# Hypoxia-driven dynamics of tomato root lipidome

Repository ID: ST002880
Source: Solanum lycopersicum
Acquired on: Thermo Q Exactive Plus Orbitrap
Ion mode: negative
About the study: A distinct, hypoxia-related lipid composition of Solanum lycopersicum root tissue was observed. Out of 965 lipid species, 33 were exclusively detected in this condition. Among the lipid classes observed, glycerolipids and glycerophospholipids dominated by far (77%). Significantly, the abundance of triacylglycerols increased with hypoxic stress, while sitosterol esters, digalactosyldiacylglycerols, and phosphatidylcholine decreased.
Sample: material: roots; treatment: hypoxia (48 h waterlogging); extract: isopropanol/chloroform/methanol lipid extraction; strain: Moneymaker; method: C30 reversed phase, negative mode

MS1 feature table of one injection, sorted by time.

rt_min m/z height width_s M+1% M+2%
3.62 115.915 6.6e4 8 - -
3.63 378.150 1.1e5 13 - -
3.63 113.023 1.1e5 2 - -
3.63 144.917 7.4e4 13 - -
3.63 393.138 7.1e4 15 35 -
3.64 293.212 6.6e4 16 31 -
3.65 438.135 2.4e5 15 - -
3.67 112.946 7.7e4 8 - -
3.68 100.924 3.8e5 4 - -
3.68 131.914 3.2e5 7 - -
3.69 142.928 5.1e5 10 - -
3.71 115.915 7.0e4 10 - -
3.72 113.023 1.1e5 5 - -
3.72 115.960 6.1e4 9 - -
3.73 190.928 1.5e5 7 - -
3.73 113.925 4.8e5 11 - -
3.73 100.924 3.5e5 7 - -
3.74 112.946 8.3e4 3 - -
3.75 112.980 9.1e4 10 - -
3.76 163.024 1.8e5 2 - -
3.76 121.028 1.3e5 28 - -
3.78 112.945 9.2e4 6 - -
3.78 226.978 3.1e5 24 6 -
3.78 420.146 9.4e4 22 25 -
3.78 424.145 7.7e4 22 - -
3.79 113.022 8.5e4 3 - -
3.79 112.981 8.4e4 11 - -
3.81 377.143 4.0e5 23 28 9
3.81 406.145 1.8e5 23 27 -
3.82 117.935 3.7e5 7 - -
3.82 113.988 2.9e5 33 - -
3.82 190.927 1.6e5 53 - -
3.82 277.217 1.1e5 7 - -
3.82 112.980 9.4e4 10 - -
3.83 158.990 6.3e4 27 - -
3.84 317.233 7.2e4 9 19 -
3.84 144.917 6.7e4 11 - -
3.86 100.924 3.5e5 4 - -
3.86 131.914 3.2e5 10 - -
3.86 372.125 2.8e5 10 23 -
3.86 113.023 1.1e5 5 - -
3.86 370.145 7.1e4 10 - -
3.86 115.960 6.8e4 5 - -
3.86 115.915 6.5e4 10 - -
3.87 117.935 3.6e5 3 - -
3.89 144.917 8.4e4 12 - -
3.90 115.879 7.0e4 6 - -
3.91 131.914 3.2e5 2 - -
3.92 117.935 3.8e5 3 - -
3.92 115.915 7.0e4 13 - -
3.93 130.928 1.6e5 29 - -
3.94 113.925 5.0e5 10 - -
3.94 100.924 3.5e5 5 - -
3.94 142.928 5.8e5 13 - -
3.95 131.914 3.3e5 5 - -
3.95 113.023 8.4e4 5 - -
3.95 144.916 7.8e4 9 - -
3.96 117.935 3.8e5 6 - -
4.00 144.978 6.7e4 8 - -
4.00 115.959 6.3e4 3 - -
4.00 737.397 6.2e4 13 - -
4.01 115.915 6.8e4 5 - -
4.02 113.925 4.4e5 5 - -
4.02 100.925 3.5e5 3 - -
4.03 117.918 2.9e5 12 - -
4.03 119.923 8.8e4 40 11 -
4.04 148.938 6.9e4 30 - -
4.05 144.917 8.4e4 16 - -
4.05 100.924 3.6e5 4 - -
4.05 131.914 3.3e5 3 - -
4.05 144.866 7.0e4 5 - -
4.06 117.935 4.1e5 2 - -
4.06 134.893 2.9e5 9 - -
4.06 115.879 6.6e4 10 - -
4.10 113.023 7.2e4 5 - -
4.11 142.928 5.4e5 12 - -
4.12 117.935 4.0e5 7 - -
4.12 100.925 3.5e5 8 - -
4.12 131.914 3.4e5 4 - -
4.12 327.127 8.3e4 9 - -
4.13 130.928 1.6e5 14 - -
4.13 115.915 7.2e4 9 - -
4.14 144.979 6.7e4 7 - -
4.19 113.023 7.2e4 4 - -
4.19 297.244 6.9e4 29 - -
4.22 144.865 6.4e4 2 - -
4.22 115.878 6.2e4 2 - -
4.23 131.914 3.2e5 7 - -
4.23 134.893 2.7e5 10 - -
4.23 115.915 7.0e4 13 - -
4.25 144.866 6.5e4 3 - -
4.26 163.921 6.4e4 46 - -
4.27 134.894 2.7e5 2 - -
4.28 115.916 6.8e4 8 - -
4.29 100.925 3.8e5 4 - -
4.29 213.918 1.2e5 42 - -
4.29 113.023 8.2e4 3 - -
4.29 115.960 6.4e4 4 - -
4.30 131.914 3.4e5 4 - -
4.30 148.938 6.7e4 4 - -
4.31 117.935 4.0e5 7 - -
4.32 142.928 5.7e5 4 - -
4.32 200.851 7.2e4 47 - -
4.33 113.925 4.7e5 11 - -
4.33 100.925 3.6e5 10 - -
4.33 131.914 3.3e5 3 - -
4.33 117.918 2.8e5 4 - -
4.33 115.915 6.9e4 5 - -
4.33 568.362 1.5e5 12 - -
4.33 174.925 8.7e4 44 - -
4.34 142.928 5.8e5 6 - -
4.34 117.935 4.1e5 3 - -
4.34 213.910 1.0e5 49 - -
4.35 134.893 3.9e5 6 - -
4.35 117.918 2.8e5 2 - -
4.35 179.891 1.4e5 41 - -
4.35 163.024 1.4e5 2 - -
4.35 148.938 7.5e4 155 - -
4.35 112.980 6.1e4 8 - -
4.36 163.896 1.3e5 43 7 36
4.37 131.914 3.4e5 3 - -
4.37 113.023 8.0e4 8 - -
4.37 144.978 6.7e4 9 - -
4.37 115.959 6.3e4 5 - -
4.38 241.913 1.0e5 41 - -
4.39 257.908 3.6e5 44 - -
4.39 117.918 2.9e5 7 - -
4.39 304.898 1.0e5 49 - -
4.39 115.915 7.4e4 13 - -
4.40 144.866 7.1e4 7 - -
4.41 398.140 1.1e5 17 - -
4.44 134.894 2.8e5 2 - -
4.45 118.924 5.5e5 2 - -
4.46 113.925 4.7e5 4 - -
4.48 142.928 5.4e5 4 - -
4.48 303.898 4.3e5 50 - -
4.48 101.923 1.1e5 98 - -
4.49 100.925 3.6e5 3 - -
4.49 480.310 1.9e5 12 29 -
4.49 115.879 7.7e4 10 - -
4.49 119.924 6.2e4 4 - -
4.51 117.935 4.5e5 13 - -
4.51 131.914 3.8e5 9 - -
4.51 113.023 8.6e4 9 - -
4.52 144.865 6.3e4 3 - -
4.52 115.878 6.2e4 4 - -
4.55 100.924 3.4e5 4 - -
4.55 285.244 1.3e5 14 19 -
4.55 144.916 8.5e4 36 18 -
4.55 115.915 7.2e4 7 - -
4.56 113.925 5.0e5 5 - -
4.57 147.920 1.4e5 222 - -
4.57 144.866 7.2e4 9 - -
4.58 131.914 3.6e5 4 - -
4.58 142.928 5.6e5 5 - -
4.58 134.921 1.0e5 8 - -
4.58 144.928 8.2e4 95 - -
4.58 102.930 8.1e4 26 - -
4.58 144.978 6.4e4 20 - -
4.59 117.918 3.3e5 11 - -
4.59 386.140 2.5e5 9 - -
4.59 130.928 1.9e5 32 - -
4.60 112.980 9.2e4 7 - -
4.61 112.946 8.1e4 5 - -
4.64 113.988 3.5e5 10 - -
4.66 112.988 1.3e5 31 - -
4.70 113.925 4.0e5 6 - -
4.70 113.023 1.5e5 7 - -
4.71 121.028 1.2e5 66 - -
4.72 158.990 9.7e4 9 - -
4.72 498.970 6.3e4 22 - -
4.73 112.987 1.1e5 25 - -
4.75 142.928 4.2e5 5 - -
4.75 112.980 1.1e5 7 - -
4.75 114.988 9.9e4 32 - -
4.75 158.990 8.4e4 5 - -
4.75 779.407 7.4e4 11 - -
4.77 112.980 1.2e5 11 - -
4.79 113.988 4.1e5 13 - -
4.79 117.918 2.5e5 9 - -
4.79 113.023 1.5e5 7 - -
4.81 112.945 1.1e5 7 - -
4.84 158.990 7.9e4 5 - -
4.86 117.935 4.0e5 6 - -
4.86 100.924 2.8e5 11 - -
4.86 117.918 2.8e5 11 - -
4.86 265.144 1.9e5 19 - -
4.86 190.928 1.4e5 13 - -
4.86 341.142 8.3e4 7 - -
4.88 349.242 1.2e5 9 18 -
4.88 112.980 1.1e5 7 - -
4.90 158.980 6.1e4 19 - -
4.91 160.973 4.0e5 23 - -
4.91 112.980 1.3e5 6 - -
4.91 428.187 1.1e5 10 43 12
4.91 158.990 7.1e4 2 - -
4.91 375.275 7.0e4 9 25 -
4.91 115.915 6.8e4 10 - -
4.93 113.022 1.2e5 2 - -
4.93 193.931 6.2e4 11 - -
